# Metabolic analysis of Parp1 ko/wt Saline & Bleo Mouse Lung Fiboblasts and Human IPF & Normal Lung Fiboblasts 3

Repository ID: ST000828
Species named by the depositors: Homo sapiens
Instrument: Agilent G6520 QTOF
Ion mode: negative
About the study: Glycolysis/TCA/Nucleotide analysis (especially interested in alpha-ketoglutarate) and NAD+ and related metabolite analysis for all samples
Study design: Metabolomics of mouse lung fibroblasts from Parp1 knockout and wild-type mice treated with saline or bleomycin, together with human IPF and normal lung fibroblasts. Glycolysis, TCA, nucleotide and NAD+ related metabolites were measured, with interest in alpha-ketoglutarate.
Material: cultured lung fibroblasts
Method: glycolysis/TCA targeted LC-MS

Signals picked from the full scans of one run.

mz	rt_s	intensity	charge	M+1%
364.886	1435	8.2e2	-	-
196.905	1435	6.7e2	-	-
211.932	1435	5.4e2	-	-
259.921	1435	5.3e2	-	-
208.071	1436	1.0e3	-	-
310.902	1436	9.0e2	-	-
255.824	1436	6.4e2	-	-
196.901	1436	5.6e2	-	-
270.936	1436	5.0e2	-	-
121.030	1437	6.2e2	-	-
306.074	1440	1.0e3	-	-
209.067	1440	7.7e2	-	-
325.015	1441	9.5e2	-	-
227.199	1441	5.6e2	-	-
143.106	1442	6.4e2	-	-
311.907	1442	6.1e2	-	-
129.091	1442	5.8e2	-	-
339.030	1442	5.0e2	-	-
274.049	1443	6.4e2	-	-
276.931	1443	6.2e2	-	-
581.958	1444	6.6e2	-	-
209.065	1447	6.1e2	-	-
293.890	1448	4.9e2	-	-
285.046	1449	7.7e2	-	-
173.075	1449	7.1e2	-	-
314.903	1449	6.9e2	-	-
248.044	1450	9.3e2	-	-
366.883	1450	4.9e2	-	-
263.053	1451	7.9e2	-	-
287.909	1451	6.7e2	-	-
116.971	1452	7.3e2	-	-
177.038	1452	6.4e2	-	-
162.838	1454	6.5e2	-	-
332.911	1455	6.1e2	-	-
211.929	1455	6.0e2	-	-
257.925	1455	5.7e2	-	-
116.928	1455	5.7e2	-	-
195.907	1455	5.0e2	-	-
299.004	1455	4.9e2	-	-
866.002	1455	4.9e2	-	-
